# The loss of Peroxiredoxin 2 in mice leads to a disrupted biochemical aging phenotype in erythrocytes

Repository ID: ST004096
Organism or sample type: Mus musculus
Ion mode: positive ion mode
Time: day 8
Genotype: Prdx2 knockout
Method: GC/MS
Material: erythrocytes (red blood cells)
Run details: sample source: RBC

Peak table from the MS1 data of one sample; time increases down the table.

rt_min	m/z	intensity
13.80	205.1	1.1e5
13.80	326.1	9.2e4
13.80	299.3	7.1e4
13.80	206.1	1.3e5
13.80	328.0	6.6e4
13.80	69.0	5.9e4
13.80	59.1	8.6e4
13.81	248.9	6.0e4
13.82	343.1	7.0e4
13.82	401.1	8.2e4
13.82	279.8	7.8e4
13.82	135.1	9.3e4
13.82	429.2	7.8e4
13.82	117.2	6.7e4
13.83	311.3	9.8e4
13.83	67.1	6.0e4
13.83	146.3	6.0e4
13.84	325.4	7.2e4
13.85	71.2	8.1e4
13.85	149.3	6.0e4
13.85	59.1	9.1e4
13.86	222.5	6.6e4
13.86	133.4	1.1e5
13.86	131.3	6.7e4
13.87	326.8	9.0e4
13.87	55.1	1.2e5
13.87	340.2	7.2e4
13.88	190.5	1.0e5
13.88	179.0	5.9e4
13.89	146.6	1.7e5
13.89	324.6	6.9e4
13.90	55.3	7.3e4
13.90	209.7	6.3e4
13.90	340.4	5.9e4
13.90	326.2	7.4e4
13.91	132.6	1.2e5
13.91	205.7	8.4e4
13.91	280.1	7.0e4
13.92	221.1	1.5e5
13.92	279.0	6.1e4
13.92	253.0	6.4e4
13.92	119.1	8.2e4
13.92	355.6	6.8e4
13.93	76.4	6.1e4
13.93	283.1	1.5e5
13.93	135.1	7.9e4
13.93	177.0	7.4e4
13.94	95.3	6.7e4
13.94	72.3	1.7e5
13.94	280.7	1.5e5
13.94	163.0	6.9e4
13.95	132.2	6.2e4
13.96	221.3	9.5e4
13.97	197.2	8.6e4
13.97	97.0	7.5e4
13.97	328.1	6.3e4
13.98	148.1	9.6e4
13.98	135.1	7.8e4
13.98	326.0	6.1e4
13.98	253.1	6.4e4
13.99	251.1	7.8e4
13.99	249.1	6.2e4
13.99	117.1	6.0e4
14.00	325.3	1.1e5
14.00	194.2	7.3e4
14.00	204.7	1.1e5
14.00	176.7	8.7e4
14.01	210.3	6.6e4
14.01	130.9	6.0e4
14.01	191.2	1.8e5
14.01	280.5	1.1e5
14.01	267.1	1.7e5
14.01	177.1	6.6e4
14.02	206.1	1.9e5
14.02	219.2	6.5e4
14.02	401.1	8.1e4
14.03	280.0	9.9e4
14.03	77.0	6.2e4
14.03	195.2	6.2e4
14.03	197.2	6.2e4
14.04	239.1	6.6e4
14.05	190.7	1.1e5
14.05	57.2	8.2e4
14.05	356.1	8.0e4
14.05	295.1	7.3e4
14.05	267.3	9.3e4
14.06	265.1	9.7e4
14.06	61.1	7.1e4
14.06	268.2	6.6e4
14.06	299.1	9.6e4
14.07	327.0	1.3e5
14.07	239.1	6.0e4
14.08	135.1	9.3e4
14.08	95.3	8.6e4
14.09	55.1	9.5e4
14.09	251.1	6.8e4
14.09	415.1	7.4e4
14.10	253.1	6.8e4
14.10	206.1	1.9e5
14.11	280.4	1.3e5
